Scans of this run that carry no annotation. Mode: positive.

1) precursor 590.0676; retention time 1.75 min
147.0444 26
210.0104 18
222.0072 24
224.0269 23
240.0178 100
258.0292 22
264.0219 18
280.0130 42
282.0323 17
298.0222 34
322.0229 69
340.0338 36
392.0000 17
410.0110 15

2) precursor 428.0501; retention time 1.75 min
185.0448 13
222.0079 20
224.0231 18
240.0180 100
241.0250 13
242.0369 11
258.0288 28
264.0183 17
267.1245 12
280.0122 35
298.0235 39
322.0231 40
323.0297 10
340.0341 28

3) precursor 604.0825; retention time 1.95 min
86.0965 13
185.0447 5
218.0428 8
252.0220 6
270.0285 13
287.0592 5
294.0283 20
312.0386 11
336.0385 9
380.0953 100
381.0989 9
396.0595 10
414.0788 5
586.0694 7

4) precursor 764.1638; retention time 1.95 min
85.0285 5
95.0491 2
110.0601 4
122.0599 2
123.0440 3
138.0549 5
166.0499 94
167.0534 8
194.0448 100
195.0483 10
212.0554 53
213.0588 6
294.0281 2
380.0950 2

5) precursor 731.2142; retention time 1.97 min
95.0491 1
122.0600 1
150.0550 10
166.0499 17
167.0533 1
178.0499 100
179.0533 11
194.0448 19
195.0482 2
196.0604 26
197.0637 3
212.0553 7

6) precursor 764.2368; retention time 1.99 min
85.0285 5
95.0491 2
97.0284 2
110.0600 3
123.0440 3
127.0389 2
138.0549 4
166.0499 90
167.0533 8
194.0447 100
195.0482 10
212.0553 67
213.0587 8
294.0278 2

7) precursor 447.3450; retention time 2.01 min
137.0472 6
153.0544 5
164.0345 2
166.0505 2
179.0576 2
181.0370 12
194.0453 2
196.0605 65
197.0638 4
224.0555 100
225.0597 8
242.0659 21
287.0546 32
447.3459 2

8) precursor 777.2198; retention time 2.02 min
123.0440 5
137.0472 5
153.0543 5
166.0499 88
167.0534 8
181.0369 12
194.0448 100
195.0483 11
196.0604 59
197.0638 6
212.0553 37
224.0554 92
225.0592 12
242.0658 21

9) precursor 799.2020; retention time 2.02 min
166.0502 3
185.0420 83
186.0456 6
191.0552 14
203.0524 18
209.9850 4
218.0426 3
231.0475 47
232.0511 4
246.0376 3
266.9819 4
396.0901 15
426.1006 100
427.1038 21

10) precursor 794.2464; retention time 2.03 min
85.0285 3
137.0471 3
153.0544 5
166.0499 18
181.0369 10
194.0448 19
195.0483 2
196.0604 61
197.0639 6
212.0554 12
224.0555 100
225.0592 12
242.0659 55
243.0691 7

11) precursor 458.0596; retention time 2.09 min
84.9599 15
86.0974 13
89.0599 15
98.9764 16
167.0454 15
237.0280 17
254.0337 100
270.0284 47
272.0441 83
288.0387 19
294.0280 78
295.0357 12
310.0229 15
312.0383 66

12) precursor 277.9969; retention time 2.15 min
84.9598 100
86.0965 22
97.0656 2
102.9702 23
120.9808 11
147.0805 3
166.0860 2
220.0614 2
228.0179 3
240.0175 4
248.0529 3
258.0287 2
268.0130 2
277.9966 5

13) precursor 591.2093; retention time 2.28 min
85.0285 14
175.0370 8
219.0626 7
232.0708 40
233.0781 5
267.1199 46
268.1233 9
299.0540 12
351.1053 23
365.1204 21
366.1312 5
429.1743 28
430.1785 9
591.2059 100

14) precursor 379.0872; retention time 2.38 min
83.0105 21
95.0104 59
96.0183 52
97.0261 67
113.0209 57
114.0293 13
125.0209 39
127.0366 39
128.0446 23
139.0366 14
141.0522 62
157.0472 50
169.0472 100
379.0876 24

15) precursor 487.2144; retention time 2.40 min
86.0975 1
100.1130 1
158.9741 3
203.0555 1
216.9794 2
234.9897 4
239.9995 1
255.9937 1
259.0788 2
283.9895 1
325.1625 4
327.1829 2
382.0284 1
487.2147 100

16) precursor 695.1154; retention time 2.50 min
143.0016 24
158.9967 32
161.0123 33
177.0072 25
185.0121 26
201.0070 24
203.0228 20
219.0179 68
377.0183 100
395.0299 21
485.0400 26
631.0991 41
649.1072 41
650.1109 19

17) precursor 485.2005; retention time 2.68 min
86.0974 1
130.0878 1
185.0431 1
203.0555 1
212.1136 1
249.1104 2
259.0779 1
323.1468 6
324.1555 1
325.0372 1
485.1999 100

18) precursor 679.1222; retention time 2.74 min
367.0212 9
385.0240 54
386.0261 13
389.0261 18
395.0150 9
403.0341 100
404.0388 20
413.0189 35
421.0454 14
431.0291 46
432.0410 8
469.0420 18
487.0549 55
488.0596 17

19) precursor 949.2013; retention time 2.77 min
185.0444 11
269.8907 2
308.0322 3
309.0400 4
310.0455 3
338.0451 10
339.0465 16
373.4243 3
471.0894 86
472.0933 21
473.0995 4
501.1002 100
502.1035 24
560.2280 3

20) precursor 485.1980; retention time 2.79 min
85.0291 1
86.0974 2
121.0428 1
123.1182 1
137.0614 1
185.0454 1
259.9933 1
323.1475 5
324.1533 1
325.1641 1
403.0370 1
485.1994 100

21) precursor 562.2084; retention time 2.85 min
85.0286 24
280.1003 11
283.0599 33
313.0703 87
314.0740 11
335.0915 11
337.0765 53
337.1268 25
363.0870 57
381.0974 100
382.1008 18
399.1078 20
415.1535 34
417.1178 50

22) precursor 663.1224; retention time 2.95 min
156.1395 7
177.0571 17
369.0279 54
370.0384 12
373.0299 19
379.0171 6
387.0389 100
388.0491 16
397.0237 36
405.0587 14
415.0326 40
453.0481 23
471.0611 52
472.0742 13

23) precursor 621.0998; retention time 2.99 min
85.0292 2
89.0607 1
137.0599 11
175.0764 3
219.0685 4
231.0678 1
287.0259 5
287.0547 100
288.0579 17
289.0656 2

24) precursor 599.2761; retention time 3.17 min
149.0602 17
167.0704 11
177.0551 14
181.0885 9
182.0940 13
192.0808 11
209.0808 49
210.0883 21
241.0533 9
326.1783 21
329.0651 35
331.0871 8
470.2408 9
599.2746 100

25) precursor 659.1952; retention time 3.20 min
153.0197 2
209.0844 1
229.1458 1
241.0509 2
315.0497 5
316.0577 4
329.0652 9
330.0740 2
331.0253 3
331.0810 100
332.0846 21
333.0925 3
497.1467 14
498.1490 6

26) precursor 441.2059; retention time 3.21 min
105.0705 2
117.0347 2
140.0683 19
145.0287 23
167.0718 2
177.0546 100
178.0602 8
232.0705 34
248.1313 4
250.9420 3
265.1546 30
266.1624 7
281.1395 8
288.1609 3

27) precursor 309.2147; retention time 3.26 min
93.0705 5
95.0499 3
151.0887 8
163.1140 7
191.1091 8
209.1177 12
237.1095 6
241.1475 7
246.1527 6
265.0969 100
273.1869 3
291.1962 3
293.0918 38
309.2168 75

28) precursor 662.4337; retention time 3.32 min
85.0291 4
101.0969 4
115.0765 12
117.0911 100
118.0957 4
121.0662 10
175.1329 48
176.1388 9
233.1788 14
251.1882 3
309.2309 7
447.3562 9
483.3542 14
484.3615 4

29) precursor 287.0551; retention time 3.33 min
81.0705 1
84.9604 1
90.9767 24
123.1179 1
165.1152 2
200.0554 26
202.1102 3
220.9345 8
222.9017 1
240.0931 1
240.9109 5
242.9092 1
255.1167 3
287.0546 100

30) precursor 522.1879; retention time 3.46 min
279.0754 7
293.0911 6
294.1038 4
295.1074 11
321.0860 4
323.1073 4
339.0973 10
353.1128 6
367.0918 16
368.0986 8
369.1069 8
399.0687 4
399.1187 100
400.1223 30

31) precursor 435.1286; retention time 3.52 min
89.0603 4
90.9772 3
119.0873 3
121.1036 3
149.0256 12
151.0768 4
270.0555 3
315.0548 15
316.0605 4
331.0808 100
332.0839 25
389.1682 4
403.1071 3
435.1281 52

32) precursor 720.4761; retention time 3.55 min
115.0767 6
117.0911 100
118.0954 5
119.1534 4
134.8391 4
140.0691 5
175.1331 52
233.1782 18
451.3251 4
528.3939 4
541.4070 4

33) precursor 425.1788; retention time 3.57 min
77.0039 3
90.9773 9
220.9374 3
232.9317 13
243.0477 19
245.0656 4
250.9420 3
287.0370 100
288.0453 11
289.0222 5
289.0523 84
290.0594 6
367.1861 15
389.1667 3

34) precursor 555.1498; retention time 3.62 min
81.0343 14
89.0605 5
109.0285 75
110.0326 6
127.0401 6
265.1439 4
267.1604 6
322.0879 14
323.0910 77
324.0945 23
331.0870 28
340.0941 100
341.0985 27
449.1308 19

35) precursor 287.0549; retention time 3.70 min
81.0703 1
84.0815 1
84.9602 1
90.9767 16
121.0299 2
123.1180 2
153.0191 1
165.0199 1
165.1152 1
202.1095 1
212.0350 1
220.9346 6
240.9133 2
287.0545 100

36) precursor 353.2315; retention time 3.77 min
81.0707 6
103.0418 3
123.1178 5
124.0880 4
148.0892 3
163.0406 5
230.1401 40
253.1138 13
271.1257 14
308.9054 15
331.9202 4
335.2266 4
353.2303 100

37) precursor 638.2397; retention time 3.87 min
222.0575 10
240.0691 8
255.0324 22
294.0441 9
312.0498 100
330.0658 20
331.1620 13
349.1691 44
365.1549 12
383.1633 25
509.2081 11
563.2194 8
620.2377 8
638.2413 93

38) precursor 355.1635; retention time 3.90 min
90.9767 37
102.0924 15
124.0884 10
160.0369 17
175.0630 16
188.0687 32
202.0838 100
203.0913 75
220.9346 29
276.1588 28
277.1661 9
294.1744 12
308.9049 11
355.1625 66

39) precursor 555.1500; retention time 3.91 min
145.0301 15
169.0507 12
177.0549 76
181.0522 18
256.0763 15
284.0673 47
299.0597 48
312.0661 19
315.0541 18
329.0653 52
330.0731 28
331.0807 100
332.0893 23
555.1514 75

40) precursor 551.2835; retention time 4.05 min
109.0659 3
122.0029 2
139.1846 3
147.0457 3
184.0759 14
194.0704 3
257.7331 2
303.0529 10
367.0784 3
392.3049 3
464.1875 3
465.1546 10
502.8242 3
551.2825 100

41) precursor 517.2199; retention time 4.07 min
123.1185 2
134.9835 6
137.0615 10
201.1287 2
277.1829 5
305.1055 3
349.1988 12
405.1760 5
405.2248 100
406.2285 30
407.2374 2
423.2415 3
471.1694 2
517.2166 23

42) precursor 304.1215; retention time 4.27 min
80.9485 4
90.9775 5
95.0863 4
113.0598 14
171.0352 5
185.0512 4
203.0623 4
263.0994 15
281.0762 5
281.1055 100
282.1092 17
299.1161 38
300.1199 8
304.1259 6

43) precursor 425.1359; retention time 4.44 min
81.0705 2
90.9766 9
121.1022 2
168.1038 6
169.0280 2
220.9380 10
232.9312 7
250.9396 4
268.1903 100
269.1939 35
270.1998 3
288.9234 3
349.1719 2
425.1364 24

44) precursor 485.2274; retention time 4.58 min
90.9776 22
93.0704 5
105.0712 5
107.0865 5
119.0866 4
134.9835 18
147.1177 4
275.2031 14
342.2077 6
350.8967 8
371.1565 4
373.2356 100
374.2467 31
439.8483 5

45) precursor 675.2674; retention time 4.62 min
497.1829 20
498.1848 8
499.1914 5
556.2025 4
557.2045 2
616.2283 3
643.2390 10
644.2472 23
645.2498 16
646.2636 5
657.2555 13
658.2594 8
659.2660 4
675.2670 100

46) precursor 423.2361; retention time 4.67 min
90.9768 13
105.0713 2
220.9354 10
257.1095 2
265.1144 3
269.1081 2
283.1264 10
288.9262 6
301.1357 2
310.1108 3
337.1714 2
361.1693 20
379.1808 9
423.2358 100

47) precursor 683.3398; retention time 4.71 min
81.0709 7
83.0858 8
133.1028 6
150.0551 13
166.0500 100
167.0533 8
178.0500 82
179.0536 8
194.0451 34
195.0525 28
196.0626 7
275.2003 34
276.2090 7
293.2114 9

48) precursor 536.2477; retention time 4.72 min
105.0701 52
117.0709 8
131.0874 48
132.0954 28
144.0821 21
214.1595 67
299.0659 8
356.1897 27
416.2040 51
417.2143 10
447.3520 8
476.1622 13
476.2240 100
477.2385 30

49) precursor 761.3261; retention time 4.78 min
158.9967 20
170.9966 24
189.0071 19
219.0181 16
261.0280 37
275.0436 17
279.0385 37
293.0540 55
311.0641 15
317.1785 15
321.0492 100
437.0968 19
455.1074 38
715.3211 23

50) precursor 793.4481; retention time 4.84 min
303.1205 1
379.2459 14
380.2492 3
437.1937 100
438.1389 1
438.1971 30
439.1992 3

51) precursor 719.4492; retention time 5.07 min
137.0592 14
184.0761 6
189.0918 5
204.1124 21
243.1388 5
247.1299 8
277.1849 9
301.1823 7
304.2682 6
306.2824 5
397.2420 8
521.3351 7
589.4503 9
719.4510 100

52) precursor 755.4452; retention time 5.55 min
134.9818 7
137.0598 6
184.0734 6
277.1795 4
306.2785 12
319.1884 3
337.2734 4
349.1990 9
611.4290 4
643.4548 100
644.4580 50
645.4609 9
661.4662 3
755.4476 29

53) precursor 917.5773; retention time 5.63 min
479.2451 8
480.2509 4
493.2607 5
537.2498 7
547.2351 4
551.2657 100
552.2706 64
553.2761 14
579.2636 4
607.2561 4
639.2826 17
640.2864 7
830.5703 4
917.5784 9

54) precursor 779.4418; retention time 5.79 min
81.0701 3
86.0966 12
95.0855 3
125.0000 7
134.9820 3
137.0597 4
184.0735 100
185.0770 3
277.1793 3
349.1995 5
667.4545 42
668.4580 23
669.4623 4
779.4453 11

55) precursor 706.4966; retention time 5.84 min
327.0777 16
383.1409 39
384.1441 7
439.2033 68
440.2065 15
495.2659 100
496.2691 27
497.2728 3
551.3284 44
552.3314 13
607.3911 45
608.3945 14
663.4538 29
664.4573 10

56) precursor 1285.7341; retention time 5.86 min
459.2262 3
485.2436 2
503.2543 2
535.2788 2
545.1766 2
545.2549 55
546.2579 20
573.2508 12
574.2532 5
605.2766 44
606.2795 16
623.2867 100
624.2897 37
625.2933 4

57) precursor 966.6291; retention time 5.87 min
161.0986 1
188.0858 1
203.1068 11
204.1107 1
219.1053 2
219.1745 4
259.1313 3
259.1439 5
259.1692 100
260.1725 17
261.1754 1
404.1982 2
447.3558 1

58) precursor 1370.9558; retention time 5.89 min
383.1410 21
384.1438 6
439.2036 49
440.2068 15
495.2660 100
496.2695 36
551.3287 47
552.3320 19
607.3914 45
608.3943 21
663.4543 63
664.4577 33
665.4627 6
708.5120 6

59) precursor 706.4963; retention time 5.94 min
327.0776 12
383.1409 31
384.1441 6
439.2033 57
440.2070 14
495.2660 100
496.2691 28
497.2722 4
551.3284 52
552.3317 17
607.3913 56
608.3948 20
663.4541 37
664.4575 14

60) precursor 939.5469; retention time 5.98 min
497.1807 20
498.1865 9
524.1661 6
556.1959 100
557.1985 46
558.1973 16
569.2047 8
597.2015 6
629.2252 81
630.2281 46
631.2282 16
661.2518 26
662.2540 13
663.2493 5

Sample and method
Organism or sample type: Zea mays with Bacillus subtilis
Mass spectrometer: Q-Exactive
Preparation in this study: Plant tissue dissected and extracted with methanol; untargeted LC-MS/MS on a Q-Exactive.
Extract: methanol
Treatment: Bacillus subtilis inoculation
Material: corn plant tissue
Study: Corn-Bacillus Interaction V
